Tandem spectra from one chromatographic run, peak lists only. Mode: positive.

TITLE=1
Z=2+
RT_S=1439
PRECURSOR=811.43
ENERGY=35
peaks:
736.64 | 10000
680.13 | 5303
737.59 | 2075
1164.65 | 1816
666.06 | 1569
788.18 | 1466
722.73 | 1407
680.89 | 1201
1065.60 | 867
1221.60 | 851
1165.59 | 814
793.49 | 718
727.79 | 649
1222.66 | 623
1166.69 | 507
1066.58 | 426
994.47 | 403
END

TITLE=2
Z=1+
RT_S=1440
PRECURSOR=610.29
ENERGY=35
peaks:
397.25 | 10000
448.25 | 9448
577.30 | 2394
449.22 | 2361
398.31 | 2274
195.14 | 1517
436.28 | 1282
365.28 | 1183
368.12 | 1096
236.25 | 839
578.38 | 795
366.32 | 436
450.26 | 417
592.30 | 411
434.31 | 406
591.33 | 400
END

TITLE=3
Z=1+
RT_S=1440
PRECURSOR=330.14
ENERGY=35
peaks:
177.07 | 10000
178.13 | 898
145.13 | 546
END

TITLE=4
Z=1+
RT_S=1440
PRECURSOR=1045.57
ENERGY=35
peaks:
883.43 | 10000
429.33 | 7378
865.51 | 5640
809.13 | 2649
884.45 | 2118
866.59 | 2094
989.91 | 1931
882.23 | 1741
955.74 | 1694
737.55 | 1665
929.59 | 1293
818.26 | 1209
411.50 | 1162
591.53 | 1085
430.17 | 1027
575.20 | 953
964.24 | 909
1027.63 | 846
392.41 | 834
673.69 | 766
726.10 | 723
863.67 | 715
719.49 | 685
872.47 | 665
454.67 | 596
725.05 | 563
834.32 | 556
745.60 | 546
598.75 | 516
526.19 | 507
637.51 | 479
823.49 | 475
499.04 | 471
816.77 | 471
810.04 | 461
853.44 | 434
END

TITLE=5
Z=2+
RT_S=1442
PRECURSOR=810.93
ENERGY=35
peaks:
736.59 | 10000
680.03 | 6240
1164.58 | 2240
722.66 | 1935
788.19 | 1930
737.57 | 1919
666.09 | 1592
1165.71 | 1267
1221.55 | 1011
681.01 | 989
1065.54 | 756
1222.61 | 649
793.51 | 572
792.81 | 509
308.28 | 502
789.17 | 487
727.86 | 475
667.06 | 471
1066.51 | 461
1166.76 | 420
END

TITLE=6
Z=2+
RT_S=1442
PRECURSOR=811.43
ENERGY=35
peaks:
736.56 | 10000
680.06 | 6406
737.52 | 3062
1164.61 | 2314
666.21 | 2183
788.18 | 2119
722.66 | 1566
680.98 | 1499
1165.56 | 1394
1065.61 | 1306
1221.78 | 883
793.14 | 828
794.11 | 718
1066.67 | 713
671.26 | 504
1222.66 | 500
667.05 | 448
727.69 | 448
994.50 | 443
1166.67 | 408
END

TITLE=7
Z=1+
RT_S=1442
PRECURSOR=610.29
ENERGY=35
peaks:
397.26 | 10000
448.25 | 8999
398.26 | 2379
577.34 | 2256
449.28 | 2147
195.18 | 1606
436.22 | 1405
365.25 | 1091
368.25 | 891
578.39 | 692
236.19 | 632
366.27 | 469
592.45 | 418
593.31 | 412
END

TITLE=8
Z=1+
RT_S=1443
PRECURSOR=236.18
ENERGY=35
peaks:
86.10 | 10000
87.10 | 614
END

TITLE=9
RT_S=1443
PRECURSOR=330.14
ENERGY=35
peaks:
177.07 | 10000
178.15 | 886
145.08 | 724
END

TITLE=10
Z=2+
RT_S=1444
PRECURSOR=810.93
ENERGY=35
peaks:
736.37 | 10000
737.08 | 8623
679.85 | 5708
680.61 | 5503
1164.62 | 3701
788.13 | 3135
666.15 | 2888
723.08 | 2313
1165.61 | 1989
1221.64 | 1646
793.30 | 1553
1065.56 | 1066
727.67 | 1061
722.43 | 1043
1066.58 | 855
738.10 | 849
1166.70 | 754
994.59 | 671
1222.69 | 579
308.23 | 563
681.42 | 541
728.69 | 509
794.29 | 492
788.95 | 466
1223.68 | 457
END

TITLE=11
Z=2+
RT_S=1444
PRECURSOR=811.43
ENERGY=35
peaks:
736.66 | 10000
680.14 | 5337
737.58 | 1859
666.05 | 1659
1164.56 | 1653
722.60 | 1440
1165.57 | 1049
787.84 | 999
681.08 | 925
1221.62 | 911
1065.55 | 807
788.60 | 696
793.36 | 494
727.68 | 468
END

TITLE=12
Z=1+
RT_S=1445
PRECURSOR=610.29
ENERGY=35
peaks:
448.30 | 10000
397.28 | 9150
577.34 | 2595
398.37 | 2366
449.29 | 2256
195.08 | 1667
436.16 | 1244
365.24 | 1116
396.62 | 1036
368.27 | 867
578.41 | 838
236.30 | 551
593.36 | 443
END

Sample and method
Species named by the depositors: Solanum melongena
Mass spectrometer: LTQ-FT (Thermo Fisher Scientific)
Run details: cultivar: Senryounigou; organism: Solanum melongena; tissue: peel of fruit
Project: Comparison of metabolites among eggplant fruit tissues
